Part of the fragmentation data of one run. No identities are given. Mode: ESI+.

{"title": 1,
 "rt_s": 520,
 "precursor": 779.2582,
 "peak_list": [[70.061,46],[72.079,85],[84.040,46],[86.092,46],[102.058,100],[104.052,61],[129.094,31],[149.081,61],[187.147,31],[201.120,76],[215.141,46],[229.116,61],[260.107,97],[520.268,46],[558.305,31],[564.325,31],[593.340,31],[602.349,46],[602.680,31],[619.311,46],[619.328,31],[643.369,31],[661.411,31],[666.393,31],[678.392,76],[679.055,31],[682.384,31],[682.619,31],[682.641,46],[682.883,46],[726.402,61],[726.492,46],[726.633,61],[726.742,61],[726.841,46],[738.965,46]]}

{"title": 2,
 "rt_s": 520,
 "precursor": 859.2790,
 "peak_list": [[70.068,7],[72.081,10],[104.051,10],[129.097,7],[163.064,10],[260.114,13],[602.673,7],[619.325,7],[635.384,7],[635.717,7],[678.378,10],[678.729,7],[682.633,7],[781.515,7],[781.601,7],[785.436,7],[819.815,7],[819.936,10],[820.069,17],[820.201,10],[846.454,7],[848.471,10],[848.586,7],[854.277,7],[856.809,7],[856.883,7],[856.953,7],[856.973,10],[857.603,7],[857.656,7],[857.763,7],[859.274,100]]}

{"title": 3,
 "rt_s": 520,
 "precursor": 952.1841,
 "peak_list": [[184.072,1],[851.864,1],[859.472,1],[859.555,1],[903.530,1],[933.932,1],[934.065,2],[947.068,1],[947.738,1],[949.227,1],[949.331,2],[949.452,4],[949.547,5],[949.664,4],[949.755,1],[950.275,1],[950.426,1],[950.513,1],[950.652,1],[952.186,100]]}

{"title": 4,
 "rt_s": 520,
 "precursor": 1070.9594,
 "peak_list": [[952.195,14],[952.294,14],[952.411,18],[952.529,36],[952.633,14],[952.741,14],[1067.767,9],[1067.850,18],[1067.988,14],[1068.089,9],[1070.957,100]]}

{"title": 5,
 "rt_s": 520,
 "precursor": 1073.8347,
 "peak_list": [[1070.488,3],[1070.579,3],[1070.731,3],[1070.966,3],[1071.081,7],[1071.182,3],[1071.233,7],[1071.265,3],[1071.338,9],[1071.435,7],[1071.458,7],[1071.619,3],[1073.833,100]]}

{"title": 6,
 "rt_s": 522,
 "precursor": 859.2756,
 "peak_list": [[72.080,5],[84.044,3],[102.054,5],[104.054,3],[184.068,3],[243.076,5],[260.103,8],[373.173,3],[373.184,3],[602.353,5],[603.012,3],[635.360,3],[678.704,3],[761.249,3],[790.992,3],[818.079,3],[819.824,3],[819.852,5],[819.933,6],[820.073,8],[820.198,6],[820.331,3],[833.691,3],[836.204,3],[843.534,3],[848.349,3],[851.651,3],[856.769,3],[856.797,3],[856.884,5],[856.995,3],[857.579,5],[857.653,5],[857.686,5],[857.756,5],[859.267,100]]}

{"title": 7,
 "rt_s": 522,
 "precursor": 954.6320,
 "peak_list": [[859.263,2],[859.362,3],[859.485,3],[859.551,3],[859.654,2],[859.683,4],[870.574,2],[937.071,3],[947.155,2],[951.645,3],[951.762,3],[951.853,3],[951.922,2],[951.940,2],[951.979,5],[952.035,2],[952.070,2],[952.113,3],[952.200,2],[952.746,2],[952.859,2],[954.638,100]]}

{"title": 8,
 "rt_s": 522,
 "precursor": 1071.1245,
 "peak_list": [[954.851,80],[954.973,42],[955.073,25],[1067.851,70],[1067.906,25],[1068.012,100],[1068.099,54],[1068.223,42],[1068.366,33]]}

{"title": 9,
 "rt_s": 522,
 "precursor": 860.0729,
 "peak_list": [[149.072,6],[260.103,8],[260.121,5],[603.008,5],[603.036,3],[620.329,3],[636.048,3],[678.733,3],[679.063,3],[682.902,3],[686.715,3],[725.937,3],[781.610,3],[781.901,3],[820.194,6],[820.456,5],[820.701,3],[820.822,3],[833.950,3],[834.060,3],[836.452,3],[851.893,5],[852.459,3],[854.064,3],[856.468,3],[856.670,3],[856.978,5],[857.052,3],[857.102,3],[857.143,3],[857.176,3],[857.373,3],[857.987,5],[858.073,5],[858.172,5],[860.075,100]]}

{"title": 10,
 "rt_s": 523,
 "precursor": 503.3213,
 "peak_list": [[58.067,3],[60.078,1],[70.061,1],[84.079,2],[84.085,1],[86.095,2],[97.028,4],[100.069,6],[104.106,11],[127.097,2],[129.099,2],[129.108,2],[169.098,6],[184.074,2],[222.023,2],[228.069,3],[228.160,4],[228.175,5],[246.184,2],[276.160,2],[290.167,3],[290.181,2],[298.137,2],[329.214,2],[343.197,3],[346.022,2],[354.069,8],[357.215,2],[375.215,12],[402.071,2],[405.103,2],[425.981,2],[444.244,2],[444.265,2],[501.762,2],[503.328,100]]}

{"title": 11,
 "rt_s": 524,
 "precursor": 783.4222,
 "peak_list": [[72.082,14],[86.100,10],[104.050,10],[129.097,10],[129.108,10],[149.071,10],[184.068,10],[260.091,10],[373.198,10],[602.359,10],[688.395,10],[729.397,5],[730.859,5],[731.277,5],[731.493,10],[731.630,5],[731.843,10],[743.395,5],[743.415,5],[764.812,5],[765.243,5],[768.913,5],[770.356,5],[771.526,5],[777.803,5],[779.234,5],[779.627,5],[781.252,10],[783.433,100]]}

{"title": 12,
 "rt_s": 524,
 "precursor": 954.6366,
 "peak_list": [[951.757,3],[951.844,3],[951.883,4],[951.970,3],[952.026,3],[952.087,3],[952.221,3],[952.850,3],[953.063,3],[953.089,3],[954.634,100]]}

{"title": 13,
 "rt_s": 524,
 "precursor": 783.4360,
 "peak_list": [[86.101,100],[104.054,100],[104.108,100],[149.077,100],[184.083,100],[229.108,100],[232.113,100],[243.083,100],[260.103,100],[261.162,100],[685.302,100],[726.440,50],[731.391,50],[731.733,50],[732.444,50],[747.416,50],[749.588,50],[761.531,50],[764.260,50],[764.411,50],[764.955,50],[765.410,50],[765.916,50],[772.807,50],[774.370,100],[777.423,50],[777.905,50],[779.403,50],[780.325,100],[781.441,50],[781.896,100]]}

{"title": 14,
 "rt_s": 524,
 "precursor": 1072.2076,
 "peak_list": [[84.078,1],[104.101,1],[129.096,1],[129.107,2],[149.077,1],[184.062,1],[184.082,2],[260.114,2],[782.950,2],[783.430,2],[783.618,2],[1053.946,2],[1068.480,2],[1068.498,2],[1068.576,2],[1068.728,2],[1068.870,2],[1068.990,2],[1069.059,1],[1069.151,1],[1069.252,1],[1069.311,1],[1069.587,1],[1069.707,1],[1069.890,1],[1070.042,1],[1070.410,1],[1072.217,100]]}

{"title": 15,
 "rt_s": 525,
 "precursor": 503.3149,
 "peak_list": [[70.064,7],[100.079,20],[104.113,7],[169.094,7],[184.068,7],[246.197,7],[345.802,7],[354.059,13],[375.220,7],[375.236,20],[375.247,7],[485.274,7],[503.315,100]]}

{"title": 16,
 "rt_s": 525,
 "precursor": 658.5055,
 "peak_list": [[70.063,100],[72.077,100],[84.043,100],[86.091,100],[102.054,100],[129.099,100],[130.055,100],[175.116,100],[187.143,100],[206.050,100],[222.021,100],[240.154,100],[389.123,100],[459.261,100],[655.311,100]]}

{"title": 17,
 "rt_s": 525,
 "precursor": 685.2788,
 "peak_list": [[70.067,11],[136.080,11],[184.080,21],[263.130,11],[263.144,21],[341.006,21],[355.067,21],[356.076,11],[429.099,32],[430.109,21],[598.249,11],[607.301,32],[607.322,21],[641.268,11],[641.289,21],[641.332,11],[641.353,11],[658.350,11],[685.287,100]]}

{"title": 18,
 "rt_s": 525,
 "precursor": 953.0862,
 "peak_list": [[104.050,50],[184.082,50],[215.145,25],[233.152,25],[260.107,50],[373.179,25],[381.213,25],[700.385,25],[725.910,25],[726.811,25],[753.807,25],[756.958,25],[779.776,25],[779.890,25],[779.964,25],[817.700,50],[934.216,50],[949.781,50],[949.868,75],[950.110,100],[950.171,50],[950.604,25],[950.760,50],[950.864,50],[950.977,25]]}

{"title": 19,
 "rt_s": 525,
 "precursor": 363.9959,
 "peak_list": [[72.078,20],[84.074,20],[86.089,20],[86.100,20],[129.102,20],[146.981,60],[152.050,20],[180.924,20],[181.078,20],[184.078,20],[206.048,40],[286.911,60],[286.925,100],[286.980,20],[286.996,40],[304.907,20],[304.934,20],[345.974,60],[345.993,20]]}

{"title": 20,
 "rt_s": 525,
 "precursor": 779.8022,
 "peak_list": [[55.055,29],[70.068,59],[72.082,44],[84.042,44],[84.075,29],[84.085,29],[86.094,59],[102.051,44],[104.052,74],[129.099,44],[149.074,29],[157.097,29],[187.139,29],[209.113,29],[229.121,29],[260.107,100],[260.123,29],[261.101,29],[282.099,29],[508.283,29],[596.671,29],[602.673,29],[603.325,29],[635.682,29],[682.387,44],[682.930,29],[700.083,29],[725.924,29],[726.397,29],[726.507,29],[726.541,29],[726.617,29],[726.734,29],[726.844,29],[726.958,29],[727.068,29]]}

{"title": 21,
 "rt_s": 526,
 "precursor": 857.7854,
 "peak_list": [[72.077,9],[102.061,9],[104.058,6],[129.107,6],[201.128,6],[215.140,6],[229.112,6],[232.112,6],[260.107,9],[602.355,6],[602.683,6],[603.004,6],[635.373,6],[635.689,6],[635.710,6],[678.359,6],[678.721,6],[679.047,9],[682.894,6],[726.852,6],[731.439,6],[779.606,9],[817.189,6],[817.322,12],[817.430,9],[817.455,21],[817.579,15],[817.692,12],[817.816,12],[817.844,6],[817.945,15],[831.467,9],[854.798,6],[855.082,6],[855.562,6],[857.779,100]]}

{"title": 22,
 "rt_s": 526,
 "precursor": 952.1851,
 "peak_list": [[184.078,3],[857.462,7],[857.565,3],[857.751,3],[857.886,3],[934.374,3],[949.334,3],[949.425,3],[949.547,7],[949.568,6],[949.603,3],[949.646,3],[949.720,3],[950.634,3],[952.177,100]]}

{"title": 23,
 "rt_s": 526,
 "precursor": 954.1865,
 "peak_list": [[184.053,1],[184.064,1],[184.081,1],[260.107,1],[332.168,1],[367.131,1],[725.905,1],[807.413,1],[837.862,1],[844.158,1],[856.089,1],[856.500,1],[887.508,1],[887.550,1],[942.307,1],[945.049,1],[949.958,1],[951.019,1],[951.141,1],[951.206,1],[951.236,1],[951.314,2],[951.431,1],[951.561,2],[952.398,1],[952.424,1],[952.589,1],[954.198,100]]}

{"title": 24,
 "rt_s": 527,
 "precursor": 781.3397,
 "peak_list": [[61.013,50],[70.068,100],[72.078,100],[84.044,50],[84.078,50],[86.093,100],[102.054,50],[104.052,100],[129.099,50],[149.072,50],[183.105,50],[187.147,50],[201.126,75],[206.052,50],[209.103,50],[215.145,50],[229.112,50],[232.115,50],[243.076,50],[260.098,75],[260.112,75],[260.128,50],[261.103,50],[373.198,100],[619.370,50],[708.923,25],[728.293,75],[728.403,50],[728.634,50],[728.740,25],[728.839,25],[728.934,25],[732.942,50],[733.414,75],[779.623,50],[781.342,75]]}

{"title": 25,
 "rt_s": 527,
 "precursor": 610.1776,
 "peak_list": [[104.111,50],[184.076,100],[184.091,50],[206.056,25],[221.078,25],[222.030,25],[281.045,25],[355.064,100],[355.099,25],[400.970,25],[489.030,25]]}

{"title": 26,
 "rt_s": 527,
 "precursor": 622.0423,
 "peak_list": [[70.064,4],[84.040,4],[104.054,4],[206.062,4],[260.109,4],[327.147,4],[348.179,4],[523.912,4],[622.034,100]]}

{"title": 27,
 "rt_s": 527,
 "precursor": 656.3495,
 "peak_list": [[70.068,10],[72.078,10],[84.082,10],[86.093,5],[175.109,5],[206.066,14],[308.005,5],[569.313,5],[617.357,5],[633.806,10],[638.317,5],[638.342,5],[638.360,5],[638.825,5],[639.326,5],[645.320,5],[647.349,100],[647.839,10],[656.354,48]]}

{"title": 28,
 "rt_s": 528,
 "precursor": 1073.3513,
 "peak_list": [[184.068,1],[566.186,1],[1017.568,1],[1037.781,1],[1054.995,1],[1069.725,1],[1069.858,4],[1070.092,1],[1070.125,1],[1070.175,1],[1070.350,3],[1073.335,100]]}

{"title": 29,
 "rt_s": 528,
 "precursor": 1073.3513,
 "peak_list": [[184.072,1],[367.139,1],[368.184,1],[838.513,1],[1015.444,1],[1064.473,1],[1067.974,1],[1068.024,1],[1069.719,1],[1069.857,1],[1069.889,1],[1069.940,1],[1069.981,2],[1070.018,1],[1070.087,1],[1070.202,1],[1070.225,1],[1070.478,1],[1070.869,1],[1070.910,1],[1071.108,1],[1071.421,1],[1071.577,1],[1073.349,100]]}

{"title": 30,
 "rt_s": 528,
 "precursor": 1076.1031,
 "peak_list": [[104.091,1],[184.062,2],[184.079,1],[978.033,1],[978.059,1],[1039.873,1],[1040.040,1],[1063.620,1],[1063.863,1],[1064.266,1],[1069.990,1],[1072.727,1],[1072.838,1],[1072.856,1],[1072.962,2],[1072.980,1],[1073.095,4],[1073.215,2],[1073.330,3],[1073.445,2],[1073.491,2],[1073.551,1],[1073.593,2],[1073.694,1],[1073.975,1],[1074.601,2],[1076.099,100]]}

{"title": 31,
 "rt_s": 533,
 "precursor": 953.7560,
 "peak_list": [[950.890,2],[950.990,3],[951.020,2],[951.098,2],[951.211,2],[953.743,100]]}

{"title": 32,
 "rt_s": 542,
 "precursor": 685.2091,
 "peak_list": [[86.097,4],[246.120,6],[263.155,100],[429.075,4],[430.083,6],[510.201,4],[564.251,6],[564.291,5],[598.234,18],[599.269,4],[607.308,87],[624.240,4],[641.288,97],[683.136,5],[683.155,5]]}

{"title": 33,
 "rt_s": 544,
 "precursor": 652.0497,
 "peak_list": [[56.048,14],[60.041,14],[70.067,39],[72.078,14],[86.091,14],[89.057,25],[102.048,14],[104.100,14],[110.065,14],[120.074,14],[133.077,14],[136.072,14],[152.048,25],[159.085,14],[177.106,14],[184.079,64],[206.062,25],[221.138,25],[226.156,14],[448.977,100],[593.011,14],[615.860,25],[634.003,14],[634.024,14],[634.053,14],[635.348,14],[635.405,25],[638.065,14],[652.040,39]]}

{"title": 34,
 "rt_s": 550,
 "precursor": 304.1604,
 "peak_list": [[60.080,10],[86.095,54],[125.000,22],[146.975,26],[184.074,100],[206.050,10]]}

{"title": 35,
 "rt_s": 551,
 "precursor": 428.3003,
 "peak_list": [[70.062,6],[86.099,4],[136.066,100],[146.987,4],[206.057,8],[244.037,11],[245.041,25],[348.062,6],[351.025,8],[351.043,5],[369.048,4]]}

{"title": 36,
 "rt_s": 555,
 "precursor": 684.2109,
 "peak_list": [[70.068,19],[72.076,12],[86.099,7],[102.056,7],[104.104,12],[129.102,7],[159.087,7],[184.078,19],[206.050,12],[206.071,7],[207.022,12],[207.036,7],[221.078,12],[222.032,7],[295.100,12],[341.006,19],[341.035,19],[355.044,12],[355.059,24],[429.090,100],[489.061,12],[596.305,7],[640.290,24],[640.333,19],[647.840,7],[648.366,7],[661.343,7],[665.897,7],[666.256,7],[675.377,12],[680.532,7],[684.210,31]]}

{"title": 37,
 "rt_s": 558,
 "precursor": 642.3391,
 "peak_list": [[70.068,100],[72.077,29],[84.044,29],[86.097,50],[104.106,79],[129.099,50],[137.081,29],[155.073,29],[167.117,29],[169.089,29],[175.107,29],[184.080,100],[184.088,50],[184.156,29],[195.084,29],[206.057,50],[222.024,29],[347.996,50],[368.231,29],[423.098,29],[459.262,29],[459.289,29],[466.281,29],[467.918,29],[544.016,29],[565.338,29],[606.191,29],[633.322,50],[633.340,29],[636.318,50],[636.654,29],[640.361,29]]}

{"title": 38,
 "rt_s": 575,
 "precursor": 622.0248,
 "peak_list": [[70.066,100],[195.084,50],[206.048,50],[229.102,50],[523.875,50],[523.955,50],[539.995,79],[540.017,79],[540.044,50],[585.936,50],[620.057,50],[620.085,100],[620.155,50]]}

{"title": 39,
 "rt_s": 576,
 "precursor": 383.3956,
 "peak_list": [[45.928,7],[46.068,100],[72.072,7],[72.078,7],[86.096,7],[123.061,7],[127.055,7],[156.069,7],[164.926,7],[182.078,7],[184.061,14],[238.871,7],[262.889,7],[365.179,7]]}

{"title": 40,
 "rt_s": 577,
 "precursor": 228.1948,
 "peak_list": [[42.032,66],[46.063,34],[46.069,34],[55.058,34],[59.059,34],[67.056,66],[69.068,66],[72.086,34],[79.054,34],[81.070,34],[83.091,66],[86.099,66],[91.050,34],[95.081,100],[98.976,66],[109.098,66],[109.108,100],[123.114,34],[124.078,34],[124.997,34],[140.086,34],[168.964,34],[184.076,100],[184.086,34]]}

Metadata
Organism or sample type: Homo sapiens
Instrument: ABI Sciex 6600 TripleTOF
Genotype: circLARP2 knockout
Strain: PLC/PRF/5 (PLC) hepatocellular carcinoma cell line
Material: Cultured cells
Run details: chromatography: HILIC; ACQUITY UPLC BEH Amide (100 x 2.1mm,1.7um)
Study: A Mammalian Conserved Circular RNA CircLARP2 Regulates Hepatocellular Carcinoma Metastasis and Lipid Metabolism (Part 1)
